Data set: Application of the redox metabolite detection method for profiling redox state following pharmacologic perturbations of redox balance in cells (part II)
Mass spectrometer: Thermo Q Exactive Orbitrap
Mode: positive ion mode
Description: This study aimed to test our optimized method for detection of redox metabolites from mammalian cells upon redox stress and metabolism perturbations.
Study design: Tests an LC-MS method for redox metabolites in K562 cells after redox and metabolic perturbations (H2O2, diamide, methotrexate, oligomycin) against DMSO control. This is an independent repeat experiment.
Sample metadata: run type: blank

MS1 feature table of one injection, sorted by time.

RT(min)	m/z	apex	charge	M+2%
14.87	276.179	2.3e4	-	-
14.90	257.152	3.5e4	-	-
14.90	367.294	2.9e4	-	-
14.90	107.085	2.5e4	-	-
14.90	148.172	2.4e4	-	-
14.94	98.984	3.7e4	-	-
14.94	102.091	2.7e4	-	-
14.94	136.075	2.6e4	-	-
14.94	215.157	2.5e4	-	-
14.94	236.164	2.3e4	-	-
14.94	83.014	2.0e4	-	-
14.94	278.877	2.0e4	-	-
14.98	284.926	4.1e4	-	-
14.98	226.158	3.5e4	-	-
14.98	121.039	2.4e4	-	-
15.01	300.904	3.7e4	-	-
15.01	260.879	3.2e4	-	-
15.01	257.967	3.1e4	-	-
15.01	123.091	2.6e4	-	-
15.01	170.925	2.3e4	-	-
15.01	156.102	2.1e4	-	-
15.01	83.060	1.9e4	-	-
15.05	106.086	3.3e4	-	-
15.05	177.957	3.0e4	-	-
15.05	213.184	2.9e4	-	-
15.05	180.102	2.7e4	-	-
15.05	384.402	2.7e4	-	-
15.05	241.190	2.6e4	-	-
15.05	198.123	2.5e4	-	-
15.05	254.174	2.4e4	-	-
15.05	111.117	2.2e4	-	-
15.05	235.080	2.0e4	-	-
15.05	107.070	2.0e4	-	-
15.05	122.970	1.9e4	-	-
15.08	211.107	3.1e4	-	-
15.08	758.217	2.9e4	-	-
15.08	102.055	2.8e4	-	-
15.08	218.955	2.0e4	-	-
15.08	146.118	1.8e4	-	-
15.12	223.063	3.4e4	-	-
15.12	225.020	3.3e4	-	-
15.12	274.056	3.2e4	-	-
15.12	280.162	3.2e4	-	-
15.12	302.868	2.3e4	-	-
15.12	239.128	2.1e4	-	-
15.12	145.170	2.0e4	-	-
15.16	445.118	3.6e4	-	-
15.16	142.122	3.6e4	-	-
15.16	116.070	2.9e4	-	-
15.16	193.094	2.6e4	-	-
15.16	84.011	2.5e4	-	-
15.16	206.066	2.4e4	-	-
15.16	257.929	2.3e4	-	-
15.16	276.179	2.1e4	-	-
15.16	121.958	2.0e4	-	-
15.16	253.964	1.7e4	-	-
15.19	74.060	3.8e4	-	-
15.19	277.179	3.3e4	-	-
15.19	464.142	3.1e4	-	-
15.19	290.034	2.4e4	-	-
15.23	213.159	3.9e4	-	-
15.23	252.123	2.1e4	-	-
15.23	215.094	2.0e4	-	-
15.27	582.271	2.9e4	-	-
15.27	115.095	1.7e4	-	-
15.30	183.101	3.4e4	-	-
15.30	195.088	3.2e4	-	-
15.30	194.154	3.1e4	-	-
15.30	181.122	3.0e4	-	-
15.30	282.278	3.0e4	-	-
15.30	174.992	3.0e4	-	-
15.30	576.409	2.8e4	-	-
15.30	233.174	2.7e4	-	-
15.30	168.123	2.4e4	-	-
15.30	183.138	2.4e4	-	-
15.30	138.055	2.3e4	-	-
15.30	112.087	2.0e4	-	-
15.30	171.959	1.6e4	-	-
15.30	241.190	1.6e4	-	-
15.34	257.152	4.1e4	-	-
15.34	197.153	3.0e4	-	-
15.34	178.035	3.0e4	-	-
15.34	532.383	2.9e4	-	-
15.34	260.879	2.9e4	-	-
15.34	488.357	2.6e4	-	-
15.34	612.179	2.6e4	-	-
15.34	84.044	2.6e4	-	-
15.34	83.014	2.5e4	-	-
15.34	107.070	2.4e4	-	-
15.34	220.887	2.2e4	-	-
15.34	188.129	2.2e4	-	-
15.34	222.952	1.8e4	-	-
15.38	300.904	3.6e4	-	-
15.38	374.062	3.4e4	-	-
15.38	275.090	3.3e4	-	-
15.38	102.091	3.2e4	-	-
15.38	280.104	3.2e4	-	-
15.38	384.402	2.8e4	-	-
15.38	178.956	2.7e4	-	-
15.38	158.081	2.7e4	-	-
15.38	238.143	2.7e4	-	-
15.38	256.165	2.6e4	-	-
15.38	206.066	2.6e4	-	-
15.38	120.044	2.3e4	-	-
15.38	302.868	2.3e4	-	-
15.41	262.143	3.5e4	-	-
15.41	256.263	3.0e4	-	-
15.41	223.180	2.8e4	-	-
15.41	214.180	2.5e4	-	-
15.41	539.163	2.4e4	-	-
15.41	217.107	1.9e4	-	-
15.45	284.926	3.5e4	-	-
15.45	236.112	3.4e4	-	-
15.45	212.032	3.4e4	-	-
15.45	135.080	3.3e4	-	-
15.45	185.153	3.1e4	-	-
15.45	178.962	2.9e4	-	-
15.45	185.117	2.7e4	-	-
15.45	111.117	2.6e4	-	-
15.45	344.227	2.5e4	-	-
15.45	221.023	2.1e4	-	-
15.49	180.102	2.6e4	-	-
15.49	235.080	2.5e4	-	-
15.49	199.996	2.2e4	-	-
15.49	84.011	2.2e4	-	-
15.49	121.101	2.1e4	-	-
15.52	275.175	3.7e4	-	-
15.52	157.133	2.6e4	-	-
15.52	144.174	2.5e4	-	-
15.52	115.075	2.3e4	-	-
15.56	120.023	3.0e4	-	-
15.56	247.165	3.0e4	-	-
15.56	177.957	2.6e4	-	-
15.56	351.937	2.2e4	-	-
15.60	100.039	3.8e4	-	-
15.60	225.196	3.5e4	-	-
15.60	373.097	2.9e4	-	-
15.60	206.066	2.7e4	-	-
15.60	476.197	2.5e4	-	-
15.60	624.234	2.4e4	-	-
15.60	362.897	2.2e4	-	-
15.63	611.182	4.2e4	-	-
15.63	132.102	4.0e4	-	-
15.63	367.295	3.3e4	-	-
15.63	169.086	3.1e4	-	-
15.63	135.080	3.1e4	-	-
15.63	464.143	3.1e4	-	-
15.63	148.172	2.9e4	-	-
15.63	156.102	2.8e4	-	-
15.63	159.168	2.5e4	-	-
15.63	438.378	2.5e4	-	-
15.63	173.117	2.5e4	-	-
15.63	198.123	2.4e4	-	-
15.63	168.123	2.4e4	-	-
15.63	215.973	2.4e4	-	-
15.63	251.046	2.3e4	-	-
15.63	403.304	2.2e4	-	-
15.63	186.185	2.2e4	-	-
15.63	118.068	2.1e4	-	-
15.63	166.975	1.9e4	-	-
15.67	200.164	3.1e4	-	-
15.67	139.075	3.0e4	-	-
15.67	276.179	2.8e4	-	-
15.67	184.181	2.4e4	-	-
15.67	138.055	2.3e4	-	-
15.67	332.998	2.2e4	-	-
15.71	174.001	2.8e4	-	-
15.71	207.159	2.8e4	-	-
15.71	399.249	2.7e4	-	-
15.71	123.080	2.5e4	-	-
15.71	194.154	2.5e4	-	-
15.71	84.044	2.5e4	-	-
15.74	106.086	3.2e4	-	-
15.74	300.644	3.0e4	-	-
15.74	89.060	2.7e4	-	-
15.74	200.938	2.5e4	-	-
15.74	358.879	2.4e4	-	-
15.78	253.179	3.7e4	-	-
15.78	223.096	2.9e4	-	-
15.78	121.039	2.5e4	-	-
15.78	188.128	2.3e4	-	-
15.81	280.104	3.2e4	-	-
15.81	177.957	2.5e4	-	-
15.81	226.097	1.9e4	-	-
15.85	230.174	3.7e4	-	-
15.85	74.060	3.5e4	-	-
15.85	275.090	3.3e4	-	-
15.85	136.075	3.0e4	-	-
15.85	195.088	2.8e4	-	-
15.85	197.128	2.4e4	-	-
15.85	257.930	2.3e4	-	-
15.85	109.101	2.3e4	-	-
15.85	127.112	2.3e4	-	-
15.85	102.055	2.1e4	-	-
15.89	265.179	4.1e4	-	-
15.89	300.903	3.0e4	-	-
15.89	223.180	2.7e4	-	-
15.89	238.143	2.6e4	-	-
15.89	191.128	2.5e4	-	-
15.89	274.056	2.3e4	-	-
15.89	73.065	2.3e4	-	-
15.89	304.936	2.0e4	-	-
15.89	133.101	1.7e4	-	-
15.92	240.918	2.8e4	-	-
15.92	79.021	2.6e4	-	-
15.92	156.102	2.5e4	-	-
15.92	215.094	2.3e4	-	-
15.96	280.162	3.2e4	-	-
15.96	187.944	3.1e4	-	-
15.96	359.921	3.0e4	-	-
15.96	157.086	2.2e4	-	-
15.96	759.218	2.2e4	-	-
15.96	187.133	1.8e4	-	-
16.00	351.936	2.5e4	-	-
16.00	211.107	2.5e4	-	-
16.00	233.174	2.4e4	-	-
16.03	89.060	2.7e4	-	-
16.03	302.868	2.7e4	-	-
16.03	260.879	2.5e4	-	-
16.03	312.227	2.3e4	-	-
16.03	290.034	2.3e4	-	-
16.03	314.146	2.0e4	-	-
16.07	225.196	3.2e4	-	-
16.07	177.113	3.1e4	-	-
16.07	357.282	3.1e4	-	-
16.07	217.107	2.4e4	-	-
16.07	344.227	2.3e4	-	-
16.07	304.936	2.2e4	-	-
16.11	184.181	2.8e4	-	-
16.11	209.164	2.7e4	-	-
16.11	159.168	2.2e4	-	-
16.11	126.091	2.1e4	-	-
16.14	132.065	3.9e4	-	-
16.14	200.164	3.4e4	-	-
16.14	280.983	3.2e4	-	-
16.14	254.174	3.1e4	-	-
16.14	156.138	3.0e4	-	-
16.14	758.217	2.8e4	-	-
16.14	185.117	2.6e4	-	-
16.14	252.159	2.3e4	-	-
16.14	196.966	2.2e4	-	-
16.14	123.091	1.8e4	-	-
16.18	181.122	3.4e4	-	-
16.18	399.249	2.9e4	-	-
16.18	612.179	2.9e4	-	-
16.18	194.154	2.8e4	-	-
16.18	158.081	2.5e4	-	-
16.18	373.097	2.2e4	-	-
16.18	214.180	1.9e4	-	-
16.18	193.122	1.9e4	-	-
16.22	138.055	2.1e4	-	-
16.22	215.163	2.0e4	-	-
16.25	109.101	3.2e4	-	-
16.25	225.020	3.1e4	-	-
16.25	261.242	3.0e4	-	-
16.25	280.104	2.8e4	-	-
16.25	178.962	2.5e4	-	-
16.25	177.957	2.5e4	-	-
16.25	221.023	2.3e4	-	-
16.25	252.122	2.2e4	-	-
16.25	409.182	2.0e4	-	-
16.25	174.112	1.9e4	-	-
16.25	191.110	1.6e4	-	-
16.29	127.111	2.7e4	-	-
16.29	191.127	2.5e4	-	-
16.33	226.158	3.4e4	-	-
16.33	195.138	2.5e4	-	-
16.36	102.055	4.2e4	-	-
16.36	187.944	4.0e4	-	-
16.36	116.070	3.9e4	-	-
16.36	135.080	3.6e4	-	-
16.36	111.055	3.4e4	-	-
16.36	198.127	3.4e4	-	-
16.36	100.075	3.2e4	-	-
16.36	142.086	3.1e4	-	-
16.36	262.143	3.1e4	-	-
16.36	212.164	3.0e4	-	-
16.36	758.217	3.0e4	-	-
16.36	227.175	3.0e4	-	-
16.36	582.271	2.9e4	-	-
16.36	200.938	2.8e4	-	-
16.36	247.164	2.8e4	-	-
16.36	175.119	2.8e4	-	-
16.36	312.227	2.6e4	-	-
16.36	201.159	2.6e4	-	-
16.36	183.138	2.5e4	-	-
16.36	139.075	2.4e4	-	-
16.36	73.065	2.3e4	-	-
16.36	156.102	2.3e4	-	-
16.36	145.170	1.9e4	-	-
16.36	209.164	1.9e4	-	-
16.36	257.929	1.9e4	-	-
16.36	122.060	1.8e4	-	-
16.40	132.102	3.9e4	-	-
16.40	127.075	3.3e4	-	-
16.40	240.918	3.3e4	-	-
16.40	148.172	3.0e4	-	-
16.40	300.201	2.8e4	-	-
16.40	576.408	2.5e4	-	-
16.44	300.644	3.5e4	-	-
16.44	156.138	3.4e4	-	-
16.44	198.123	3.4e4	-	-
16.44	464.143	3.1e4	-	-
16.44	169.086	2.8e4	-	-
16.44	215.094	2.7e4	-	-
16.44	332.998	2.6e4	-	-
16.44	137.096	2.4e4	-	-
16.44	118.068	2.3e4	-	-
16.44	217.106	2.3e4	-	-
16.47	193.133	4.1e4	-	-
16.47	198.112	3.9e4	-	-
16.47	207.174	3.9e4	-	-
16.47	372.065	3.9e4	-	-
16.47	174.001	3.8e4	-	-
16.47	181.122	3.6e4	-	-
16.47	183.101	3.1e4	-	-
16.47	431.383	2.8e4	-	-
16.47	310.309	2.6e4	-	-
16.47	204.226	2.6e4	-	-
16.47	158.081	2.5e4	-	-
16.47	238.143	2.5e4	-	-
16.47	130.086	2.5e4	-	-
16.47	138.055	2.4e4	-	-
16.47	203.106	2.0e4	-	-
16.47	172.958	2.0e4	-	-
16.51	225.196	4.1e4	-	-
16.51	239.931	3.2e4	-	-
16.51	195.088	2.8e4	-	-
16.51	532.383	2.6e4	-	-
16.51	226.904	2.6e4	-	-
16.51	276.179	2.2e4	-	-
16.54	98.984	3.8e4	-	-
16.54	174.992	3.3e4	-	-
16.54	261.242	2.9e4	-	-
16.54	74.060	2.9e4	-	-
16.54	219.970	2.0e4	-	-
16.54	399.249	1.9e4	-	-
16.58	274.056	3.6e4	-	-
16.58	256.263	3.1e4	-	-
16.58	157.133	2.5e4	-	-
16.58	227.200	2.3e4	-	-
16.58	220.182	2.2e4	-	-
16.58	166.064	2.1e4	-	-
16.62	178.962	2.7e4	-	-
16.62	159.149	2.1e4	-	-
16.65	277.179	3.0e4	-	-
16.65	275.174	2.8e4	-	-
16.65	258.928	2.7e4	-	-
16.65	304.174	2.6e4	-	-
16.65	415.210	2.1e4	-	-
16.65	215.094	2.1e4	-	-
16.65	156.102	2.0e4	-	-
16.65	166.975	1.8e4	-	-
16.69	374.062	3.1e4	-	-
16.69	254.174	2.4e4	-	-
16.69	178.956	2.2e4	-	-
16.69	274.910	2.1e4	-	-
16.69	302.868	1.9e4	-	-
16.69	159.168	1.9e4	-	-
16.69	115.094	1.7e4	-	-
16.73	221.016	3.7e4	-	-
16.73	351.936	3.5e4	-	-
16.73	203.955	3.1e4	-	-
16.73	84.044	3.1e4	-	-
16.73	227.175	2.9e4	-	-
16.73	191.127	2.6e4	-	-
16.73	185.117	2.4e4	-	-
16.73	226.097	1.9e4	-	-
16.73	222.112	1.9e4	-	-
16.76	236.112	2.9e4	-	-
16.76	223.096	2.3e4	-	-
16.76	274.993	2.2e4	-	-
16.76	209.164	1.8e4	-	-
16.80	180.102	3.2e4	-	-
16.80	100.075	3.2e4	-	-
16.80	196.966	2.8e4	-	-
16.80	184.180	2.6e4	-	-
16.80	285.182	2.6e4	-	-
16.80	256.983	2.5e4	-	-
16.80	116.070	2.3e4	-	-
16.80	131.085	2.3e4	-	-
16.80	431.383	2.3e4	-	-
16.80	221.117	1.9e4	-	-
16.84	213.159	3.6e4	-	-
16.84	183.138	3.4e4	-	-
16.84	226.904	3.3e4	-	-
16.84	312.227	3.0e4	-	-
16.84	142.086	2.7e4	-	-
16.84	276.179	2.4e4	-	-
16.84	148.172	2.3e4	-	-
16.84	214.939	2.2e4	-	-
16.84	158.117	1.9e4	-	-
16.87	275.174	3.8e4	-	-
16.87	177.113	3.2e4	-	-
16.87	158.081	3.1e4	-	-
16.87	217.106	3.0e4	-	-
16.87	399.249	2.6e4	-	-
16.87	201.159	2.4e4	-	-
16.87	251.046	2.1e4	-	-
16.91	197.153	4.1e4	-	-
